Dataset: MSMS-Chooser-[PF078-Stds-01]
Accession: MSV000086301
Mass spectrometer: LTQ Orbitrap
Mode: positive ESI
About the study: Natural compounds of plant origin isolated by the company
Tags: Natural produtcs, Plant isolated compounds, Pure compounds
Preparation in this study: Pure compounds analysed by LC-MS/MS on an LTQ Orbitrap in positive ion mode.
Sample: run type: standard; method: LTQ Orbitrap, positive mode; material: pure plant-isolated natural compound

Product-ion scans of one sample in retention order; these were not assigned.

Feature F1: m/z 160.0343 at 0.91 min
**Dominant (over 50%)** 79.0217, 80.0251, 81.0175, 82.0207
**Intermediate (10 to 50%)** 80.0209
**Minor (up to 10%)** 61.0112, 62.0147, 63.0071, 63.9983, 65.0016, 65.9942, 72.0814, 108.9967, 118.0016

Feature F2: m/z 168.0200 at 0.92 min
**Dominant (over 50%)** 62.9906, 78.0139
**Intermediate (10 to 50%)** 61.0113, 79.0216, 108.0165, 114.9861, 123.9914, 134.9560, 138.0181, 144.9878, 150.9511, 152.9666
**Minor (up to 10%)** 62.0192, 80.0098, 99.0112, 129.0128, 131.0070, 134.9194

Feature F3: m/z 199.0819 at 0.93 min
**Dominant (over 50%)** 121.0681
**Intermediate (10 to 50%)** 57.0706, 65.0062
**Minor (up to 10%)** 79.0216

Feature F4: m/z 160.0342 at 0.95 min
**Dominant (over 50%)** 79.0216, 80.0249, 81.0173, 82.0206
**Intermediate (10 to 50%)** 80.0208
**Minor (up to 10%)** 61.0113, 62.0146, 63.0069, 63.9983, 65.0014, 65.9941, 72.0811, 108.9963, 118.0015

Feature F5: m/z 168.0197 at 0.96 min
**Dominant (over 50%)** 62.9906, 78.0138, 108.0164
**Intermediate (10 to 50%)** 61.0113, 62.0191, 79.0216, 114.9861, 123.9914, 134.9560, 138.0182, 144.9878, 150.9510, 152.9667
**Minor (up to 10%)** 80.0097, 99.0110, 129.0128, 131.0069, 134.9194

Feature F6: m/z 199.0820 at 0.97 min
**Dominant (over 50%)** 121.0679
**Intermediate (10 to 50%)** 57.0706, 65.0062
**Minor (up to 10%)** 74.0969, 77.9167, 79.0216, 79.0304, 91.1183, 92.9373

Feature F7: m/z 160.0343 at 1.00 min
**Dominant (over 50%)** 79.0216, 80.0250, 81.0174, 82.0206
**Intermediate (10 to 50%)** 80.0208
**Minor (up to 10%)** 61.0113, 63.0072, 63.9983, 64.0104, 65.9939, 72.0812, 108.9963, 116.0051, 117.0027, 118.0013, 118.9988, 125.0090

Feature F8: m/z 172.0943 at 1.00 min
**Dominant (over 50%)** 172.0940
**Intermediate (10 to 50%)** 94.0322, 148.9769
**Minor (up to 10%)** 89.9400, 130.9661, 130.9868

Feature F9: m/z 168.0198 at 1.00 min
**Dominant (over 50%)** 62.9905, 78.0138, 108.0164
**Intermediate (10 to 50%)** 61.0113, 79.0216, 114.9860, 123.9912, 134.9559, 138.0180, 144.9876, 150.9509, 152.9665
**Minor (up to 10%)** 62.0191, 80.0096, 99.0109, 129.0125, 131.0066, 134.9194

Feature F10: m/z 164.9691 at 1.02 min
**Dominant (over 50%)** 62.0190, 79.0216, 114.9858, 123.9912
**Intermediate (10 to 50%)** 61.0112, 84.9601, 134.9193, 144.9878, 150.9511
**Minor (up to 10%)** 58.9485, 85.0297, 86.9561, 99.9026, 142.0848, 152.9303

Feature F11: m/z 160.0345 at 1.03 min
**Dominant (over 50%)** 79.0217, 80.0250, 81.0174, 82.0207
**Intermediate (10 to 50%)** 80.0209
**Minor (up to 10%)** 63.0072, 63.9983, 64.0104, 65.9942, 66.9974, 72.0813, 108.9959, 116.0053, 118.0017

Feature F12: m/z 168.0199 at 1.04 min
**Dominant (over 50%)** 62.9905, 78.0138, 108.0164
**Intermediate (10 to 50%)** 61.0113, 62.0191, 79.0215, 114.9859, 123.9911, 134.9559, 138.0180, 144.9878, 150.9510, 152.9665
**Minor (up to 10%)** 80.0097, 90.9480, 99.0110, 129.0127, 134.9192

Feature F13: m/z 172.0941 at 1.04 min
**Dominant (over 50%)** 172.0942
**Intermediate (10 to 50%)** 94.0326, 148.9770
**Minor (up to 10%)** 107.9505, 153.9405

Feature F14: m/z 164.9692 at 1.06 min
**Dominant (over 50%)** 62.0191, 79.0217, 114.9860, 123.9912
**Intermediate (10 to 50%)** 84.9600, 134.9196, 144.9879, 150.9508
**Minor (up to 10%)** 61.0112, 71.9299, 152.9307

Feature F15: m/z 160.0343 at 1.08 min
**Dominant (over 50%)** 79.0216, 80.0250, 81.0174, 82.0207
**Intermediate (10 to 50%)** 80.0209
**Minor (up to 10%)** 61.0111, 63.0070, 63.9983, 65.9942, 66.9973, 72.0813, 87.9495, 118.0018, 118.9993

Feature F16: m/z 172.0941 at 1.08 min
**Dominant (over 50%)** 172.0943
**Intermediate (10 to 50%)** 94.0324, 148.9767
**Minor (up to 10%)** 79.0217, 90.0872, 94.9677, 130.9665, 139.0223

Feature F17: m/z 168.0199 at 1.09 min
**Dominant (over 50%)** 62.9906, 78.0138, 108.0165
**Intermediate (10 to 50%)** 61.0114, 62.0191, 79.0216, 99.0113, 114.9860, 123.9914, 134.9559, 138.0181, 144.9879, 150.9510, 152.9666
**Minor (up to 10%)** 80.0096, 129.0126, 131.0070, 134.9196

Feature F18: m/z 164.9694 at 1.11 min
**Dominant (over 50%)** 62.0191, 79.0216, 114.9860, 123.9914
**Intermediate (10 to 50%)** 84.9601, 134.9194, 144.9876, 150.9512
**Minor (up to 10%)** 63.9983, 105.9806, 113.9884, 116.9089, 152.9303

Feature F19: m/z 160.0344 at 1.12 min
**Dominant (over 50%)** 79.0217, 80.0250, 81.0174, 82.0207
**Intermediate (10 to 50%)** 80.0209
**Minor (up to 10%)** 60.0875, 61.0113, 63.0069, 63.9984, 65.9941, 72.0814, 108.9967, 116.0048, 117.0030, 118.0017, 127.0074, 133.9937, 152.8578

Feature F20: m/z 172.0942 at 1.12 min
**Dominant (over 50%)** 172.0943
**Intermediate (10 to 50%)** 89.9402, 94.0324, 130.9664, 148.9769
**Minor (up to 10%)** 62.0063, 79.0218, 107.9505, 164.0773

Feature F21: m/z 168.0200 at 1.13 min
**Dominant (over 50%)** 62.9905, 78.0138, 108.0164
**Intermediate (10 to 50%)** 61.0113, 62.0191, 79.0216, 114.9861, 123.9911, 129.0125, 134.9193, 134.9559, 138.0181, 144.9878, 150.9509, 152.9665
**Minor (up to 10%)** 80.0096, 99.0111, 152.9301

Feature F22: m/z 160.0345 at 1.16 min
**Dominant (over 50%)** 79.0217, 80.0250, 81.0174, 82.0207
**Intermediate (10 to 50%)** 80.0209
**Minor (up to 10%)** 61.0115, 63.9984, 65.9941, 72.0813, 107.0002, 108.9960, 113.9637, 116.0051, 118.0014, 129.9520

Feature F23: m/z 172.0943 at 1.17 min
**Dominant (over 50%)** 172.0940
**Intermediate (10 to 50%)** 94.0321, 130.9661, 148.9769
**Minor (up to 10%)** 71.9298, 89.9400, 107.9505, 112.0250

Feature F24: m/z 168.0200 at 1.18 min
**Dominant (over 50%)** 62.9905, 78.0138
**Intermediate (10 to 50%)** 61.0112, 62.0190, 79.0216, 108.0165, 123.9912, 129.0127, 131.0068, 134.9194, 134.9560, 138.0180, 144.9878, 150.9509, 152.9664
**Minor (up to 10%)** 80.0096, 99.0113, 114.9860

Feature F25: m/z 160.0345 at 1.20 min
**Dominant (over 50%)** 79.0217, 80.0251, 81.0175, 82.0207
**Intermediate (10 to 50%)** 80.0209
**Minor (up to 10%)** 55.9350, 61.0113, 63.0072, 63.9983, 65.0016, 65.9941, 72.0814, 88.0005, 108.9963, 116.0050, 117.0039, 118.0016, 127.0068

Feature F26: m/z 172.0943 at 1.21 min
**Dominant (over 50%)** 172.0942
**Intermediate (10 to 50%)** 94.0324, 130.9663, 148.9768
**Minor (up to 10%)** 89.9396, 92.0051, 107.9505

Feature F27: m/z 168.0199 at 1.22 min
**Dominant (over 50%)** 62.9905, 78.0138, 108.0165
**Intermediate (10 to 50%)** 61.0113, 62.0191, 79.0216, 114.9858, 123.9911, 129.0126, 134.9198, 134.9560, 138.0181, 144.9877, 150.9509, 152.9666
**Minor (up to 10%)** 72.9376, 90.9478, 131.0070

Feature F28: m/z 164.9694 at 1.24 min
**Dominant (over 50%)** 62.0191, 79.0217, 114.9862, 123.9914, 144.9882
**Intermediate (10 to 50%)** 84.9602, 86.9561, 134.9196, 150.9513
**Minor (up to 10%)** 51.0126, 152.9306, 153.9933

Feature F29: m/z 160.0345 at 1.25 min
**Dominant (over 50%)** 79.0217, 80.0250, 81.0174, 82.0207
**Intermediate (10 to 50%)** 80.0209
**Minor (up to 10%)** 55.9350, 56.9355, 63.0070, 63.9985, 65.9941, 72.0814, 108.9965, 114.1232, 116.0050, 117.0035, 118.0012, 125.0100, 147.9630

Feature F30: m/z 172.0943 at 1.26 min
**Dominant (over 50%)** 172.0943
**Intermediate (10 to 50%)** 94.0323, 125.9607, 130.9663, 148.9768
**Minor (up to 10%)** 54.0480, 89.9401, 92.0050, 107.9505, 122.0186, 128.9508

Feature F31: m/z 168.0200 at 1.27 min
**Dominant (over 50%)** 62.9906, 78.0138, 108.0165
**Intermediate (10 to 50%)** 61.0113, 62.0191, 79.0216, 99.0113, 114.9863, 123.9913, 129.0120, 134.9201, 134.9562, 138.0181, 144.9881, 150.9510, 152.9666
**Minor (up to 10%)** 90.9481, 131.0071

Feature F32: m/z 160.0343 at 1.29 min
**Dominant (over 50%)** 79.0216, 80.0250, 81.0174, 82.0207
**Intermediate (10 to 50%)** 80.0209
**Minor (up to 10%)** 55.9351, 63.9982, 65.9940, 72.0814, 72.9378, 92.0107, 108.9961, 113.9637, 116.0051, 118.0016, 120.9552, 129.9535, 131.9739

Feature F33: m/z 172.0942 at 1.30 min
**Dominant (over 50%)** 172.0940
**Intermediate (10 to 50%)** 89.9401, 94.0323, 130.9663, 148.9767
**Minor (up to 10%)** 53.9223, 107.9505, 125.9606

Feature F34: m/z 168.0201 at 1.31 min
**Dominant (over 50%)** 62.9905, 78.0138, 108.0164
**Intermediate (10 to 50%)** 61.0113, 79.0215, 99.0113, 114.9863, 123.9914, 134.9195, 134.9558, 138.0180, 144.9875, 150.9509, 152.9660
**Minor (up to 10%)** 62.0191, 72.9376, 90.9480, 129.0126

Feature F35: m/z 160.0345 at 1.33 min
**Dominant (over 50%)** 79.0216, 80.0250, 81.0173, 82.0207
**Intermediate (10 to 50%)** 80.0209, 118.0010
**Minor (up to 10%)** 55.9350, 63.9983, 65.9940, 72.0812, 84.8889, 108.9963, 113.9632, 116.0051, 117.0028, 127.0065

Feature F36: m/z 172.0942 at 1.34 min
**Dominant (over 50%)** 172.0943
**Intermediate (10 to 50%)** 89.9403, 94.0324, 107.9502, 130.9661, 148.9768
**Minor (up to 10%)** 92.0041, 96.0785, 101.0557, 107.0600, 125.9608, 150.0140

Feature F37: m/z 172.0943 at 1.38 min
**Dominant (over 50%)** 172.0943
**Intermediate (10 to 50%)** 94.0323, 107.9507, 130.9665, 148.9770
**Minor (up to 10%)** 89.9402, 128.9502, 135.1039, 150.0141

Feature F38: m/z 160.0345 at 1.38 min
**Dominant (over 50%)** 79.0217, 80.0250, 81.0174, 82.0207
**Intermediate (10 to 50%)** 80.0209, 116.0052, 118.0014
**Minor (up to 10%)** 55.9350, 56.9356, 63.9984, 64.0105, 65.9940, 72.0811, 108.9963, 113.9633, 131.9733, 146.9612

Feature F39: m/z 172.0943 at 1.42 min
**Dominant (over 50%)** 172.0942
**Intermediate (10 to 50%)** 89.9400, 94.0323, 107.9507, 130.9662, 148.9770
**Minor (up to 10%)** 92.0101

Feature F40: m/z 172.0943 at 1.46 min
**Dominant (over 50%)** 148.9771, 172.0940
**Intermediate (10 to 50%)** 89.9401, 94.0323, 107.9505, 130.9668
**Minor (up to 10%)** 52.9928, 60.0892, 63.9639, 71.9294, 125.9616, 150.0143

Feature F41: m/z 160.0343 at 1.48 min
**Dominant (over 50%)** 79.0217, 80.0251, 81.0174, 82.0207
**Intermediate (10 to 50%)** 80.0209, 116.0055, 118.0018
**Minor (up to 10%)** 55.9351, 63.9982, 65.9941, 72.0814, 72.9378, 92.9586, 107.0002, 108.9961, 113.9637, 117.0035, 125.0100

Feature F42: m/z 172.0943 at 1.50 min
**Dominant (over 50%)** 148.9770, 172.0944
**Intermediate (10 to 50%)** 89.9402, 94.0323, 107.9503, 130.9664
**Minor (up to 10%)** 66.0804, 71.9300, 125.9608, 150.0140

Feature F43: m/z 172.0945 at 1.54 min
**Dominant (over 50%)** 148.9769, 172.0939
**Intermediate (10 to 50%)** 89.9401, 94.0323, 107.9504, 130.9666
**Minor (up to 10%)** 54.9273, 64.9250, 64.9797, 84.8881, 125.9604, 150.0149

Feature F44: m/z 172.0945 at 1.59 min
**Dominant (over 50%)** 148.9770, 172.0944
**Intermediate (10 to 50%)** 89.9402, 94.0324, 107.9506, 130.9663, 150.0142
**Minor (up to 10%)** 71.9297, 84.9601, 98.0228, 122.0192, 125.9611, 128.9509

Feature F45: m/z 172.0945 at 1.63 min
**Dominant (over 50%)** 148.9769, 172.0944
**Intermediate (10 to 50%)** 89.9402, 94.0324, 107.9506, 130.9668
**Minor (up to 10%)** 63.9604, 125.9608, 150.0147

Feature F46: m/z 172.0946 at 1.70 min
**Dominant (over 50%)** 148.9772, 172.0944
**Intermediate (10 to 50%)** 89.9403, 94.0325, 107.9508, 125.9612, 130.9667
**Minor (up to 10%)** 71.9299, 72.9374, 82.0976, 122.0198, 125.0995, 150.0146

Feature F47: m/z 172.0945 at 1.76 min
**Dominant (over 50%)** 148.9771, 172.0945
**Intermediate (10 to 50%)** 89.9404, 94.0327, 107.9506, 125.9611, 130.9664, 150.0145
**Minor (up to 10%)** 101.9384, 122.0192, 151.1736, 156.9565, 157.9730

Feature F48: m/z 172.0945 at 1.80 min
**Dominant (over 50%)** 148.9769, 172.0943
**Intermediate (10 to 50%)** 89.9402, 94.0325, 107.9503, 125.9610, 130.9667, 150.0139
**Minor (up to 10%)** 51.9642, 59.0683, 61.0108, 71.9297, 79.1038, 84.9601, 92.0047, 116.1410, 122.0188, 128.9508

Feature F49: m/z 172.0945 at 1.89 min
**Dominant (over 50%)** 148.9771, 172.0941
**Intermediate (10 to 50%)** 89.9402, 94.0325, 107.9508, 125.9609, 130.9666, 150.0143
**Minor (up to 10%)** 84.1010, 84.9606, 99.0035, 100.0658

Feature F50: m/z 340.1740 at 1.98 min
**Dominant (over 50%)** 340.1729
**Intermediate (10 to 50%)** 157.0843, 223.0945, 280.1523, 322.1629
**Minor (up to 10%)** 90.9324, 115.9014, 155.0684, 156.0810, 298.1612, 308.1493

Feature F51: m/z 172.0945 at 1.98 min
**Dominant (over 50%)** 148.9771, 172.0945
**Intermediate (10 to 50%)** 89.9403, 94.0325, 107.9508, 125.9608, 130.9668, 150.0144
**Minor (up to 10%)** 84.9603, 122.0196

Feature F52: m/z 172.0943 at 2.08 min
**Dominant (over 50%)** 148.9769, 172.0941
**Intermediate (10 to 50%)** 89.9400, 94.0324, 107.9503, 122.0191, 125.9606, 130.9662, 150.0138
**Minor (up to 10%)** 55.9351, 61.9101, 71.9300, 84.9598, 119.0641, 128.9501, 141.9290

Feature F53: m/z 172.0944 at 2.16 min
**Dominant (over 50%)** 148.9768, 172.0940
**Intermediate (10 to 50%)** 89.9402, 94.0323, 107.9502, 125.9607, 130.9660, 150.0142
**Minor (up to 10%)** 71.9300, 72.9376, 122.0192, 149.9770

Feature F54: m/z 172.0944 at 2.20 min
**Dominant (over 50%)** 148.9769, 172.0942
**Intermediate (10 to 50%)** 89.9403, 94.0323, 107.9504, 125.9607, 130.9662, 150.0142
**Minor (up to 10%)** 51.0311, 71.9298, 139.1486, 146.9609

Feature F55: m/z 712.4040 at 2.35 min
**Dominant (over 50%)** 339.2064
**Intermediate (10 to 50%)** 355.2002, 356.2043, 357.2068
**Minor (up to 10%)** 79.0544, 92.0047, 121.0886, 122.0962, 139.0754, 157.0888, 158.0946, 194.1172, 196.1121, 252.0315, 266.1721, 337.1945, 358.2097, 712.4047

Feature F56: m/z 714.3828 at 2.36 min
**Dominant (over 50%)** 339.2064, 340.2099
**Intermediate (10 to 50%)** 139.0751
**Minor (up to 10%)** 79.0547, 107.0491, 140.0788, 158.0961, 172.1757, 196.1121, 197.1153, 210.1261, 216.9552, 249.1473, 257.7446, 271.2652, 307.1824, 384.1751, 385.9730

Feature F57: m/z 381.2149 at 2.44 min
**Dominant (over 50%)** 381.2167
**Intermediate (10 to 50%)** 79.0547, 139.0753, 340.2100
**Minor (up to 10%)** 107.0492, 150.8558, 196.1121, 339.2083, 340.1730, 340.4034, 352.2568, 361.1868

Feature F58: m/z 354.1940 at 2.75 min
**Dominant (over 50%)** 345.1888
**Intermediate (10 to 50%)** 79.0546, 92.0098, 196.1085, 211.1296, 345.6910

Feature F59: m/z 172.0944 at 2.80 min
**Dominant (over 50%)** 148.9769, 172.0941
**Intermediate (10 to 50%)** 89.9402, 94.0323, 107.9504, 122.0193, 125.9608, 130.9664, 150.0137
**Minor (up to 10%)** 57.0299, 72.9375, 84.9601, 123.9578, 136.0380

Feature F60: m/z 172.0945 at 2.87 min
**Dominant (over 50%)** 148.9769, 172.0942
**Intermediate (10 to 50%)** 84.9602, 89.9403, 94.0324, 107.9504, 122.0191, 130.9664, 150.0141
**Minor (up to 10%)** 102.9143, 105.9342, 125.9611, 128.9512

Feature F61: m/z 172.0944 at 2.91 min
**Dominant (over 50%)** 148.9770, 172.0943
**Intermediate (10 to 50%)** 89.9401, 94.0322, 107.9504, 125.9610, 130.9663, 150.0139
**Minor (up to 10%)** 71.9299, 84.9599, 96.8953, 115.8541, 122.0189, 146.9615

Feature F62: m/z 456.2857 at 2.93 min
**Dominant (over 50%)** 118.0862
**Intermediate (10 to 50%)** 92.0045, 339.2071
**Minor (up to 10%)** 66.9764, 84.8781, 103.1378, 140.1750, 166.1264

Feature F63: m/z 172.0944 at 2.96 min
**Dominant (over 50%)** 148.9769, 172.0943
**Intermediate (10 to 50%)** 89.9402, 94.0326, 107.9503, 122.0191, 130.9663, 150.0148
**Minor (up to 10%)** 71.9299, 84.9601, 125.9610

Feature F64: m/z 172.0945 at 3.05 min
**Dominant (over 50%)** 148.9768, 172.0942
**Intermediate (10 to 50%)** 89.9401, 94.0323, 107.9506, 122.0190, 125.9609, 130.9660, 150.0137
**Minor (up to 10%)** 61.0049, 71.9298, 84.0600, 92.0111, 100.1303, 128.9506, 134.0437

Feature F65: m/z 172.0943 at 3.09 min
**Dominant (over 50%)** 148.9767, 172.0941
**Intermediate (10 to 50%)** 89.9400, 94.0324, 107.9503, 122.0189, 130.9664, 150.0132
**Minor (up to 10%)** 53.9990, 71.9298, 125.9611

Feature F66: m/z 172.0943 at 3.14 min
**Dominant (over 50%)** 148.9768, 172.0940
**Intermediate (10 to 50%)** 89.9399, 94.0323, 107.9501, 130.9663, 150.0141
**Minor (up to 10%)** 50.9966, 71.9298, 122.0192, 125.9604

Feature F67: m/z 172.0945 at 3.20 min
**Dominant (over 50%)** 148.9768, 172.0940
**Intermediate (10 to 50%)** 89.9400, 94.0324, 107.9504, 122.0193, 130.9661, 150.0138
**Minor (up to 10%)** 58.9212, 71.9299, 72.0146, 84.9600, 112.9541, 125.9608, 133.8405

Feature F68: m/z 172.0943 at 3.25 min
**Dominant (over 50%)** 148.9769, 172.0941
**Intermediate (10 to 50%)** 89.9400, 94.0322, 122.0189, 125.9606, 130.0099, 130.9664, 150.0142
**Minor (up to 10%)** 71.9299, 84.9601, 96.9524, 101.1306, 107.9504, 114.1327, 121.0046, 128.9507, 135.9400

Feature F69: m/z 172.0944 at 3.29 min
**Dominant (over 50%)** 148.9770, 172.0942
**Intermediate (10 to 50%)** 89.9402, 94.0324, 107.9507, 122.0190, 130.9664, 150.0141
**Minor (up to 10%)** 71.9297, 72.9375, 125.9610, 128.9506

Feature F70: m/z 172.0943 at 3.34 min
**Dominant (over 50%)** 148.9768, 172.0941
**Intermediate (10 to 50%)** 89.9401, 94.0324, 107.9505, 122.0193, 125.9609, 130.9664, 150.0141
**Minor (up to 10%)** 55.9349, 84.9598, 92.0045, 99.0035, 150.0029

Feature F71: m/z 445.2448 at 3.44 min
**Dominant (over 50%)** 352.1783
**Intermediate (10 to 50%)** 265.1701, 324.1842
**Minor (up to 10%)** 185.1072

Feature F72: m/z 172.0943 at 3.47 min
**Dominant (over 50%)** 148.9766, 172.0940
**Intermediate (10 to 50%)** 89.9401, 94.0322, 107.9502, 122.0192, 125.9612, 130.9662, 150.0140
**Minor (up to 10%)** 62.9830, 132.0037, 164.1886

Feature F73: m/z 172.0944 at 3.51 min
**Dominant (over 50%)** 172.0942
**Intermediate (10 to 50%)** 89.9402, 94.0322, 107.9505, 122.0191, 130.9660, 148.9770, 150.0145
**Minor (up to 10%)** 52.9603, 72.0922, 72.9376, 73.0479, 84.9601, 114.8915, 125.9608

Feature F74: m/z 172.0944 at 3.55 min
**Dominant (over 50%)** 172.0941
**Intermediate (10 to 50%)** 89.9402, 94.0323, 122.0190, 130.9662, 148.9770, 150.0139
**Minor (up to 10%)** 68.0538, 71.8758, 107.9504, 125.9610, 132.0036, 146.9612, 149.0355
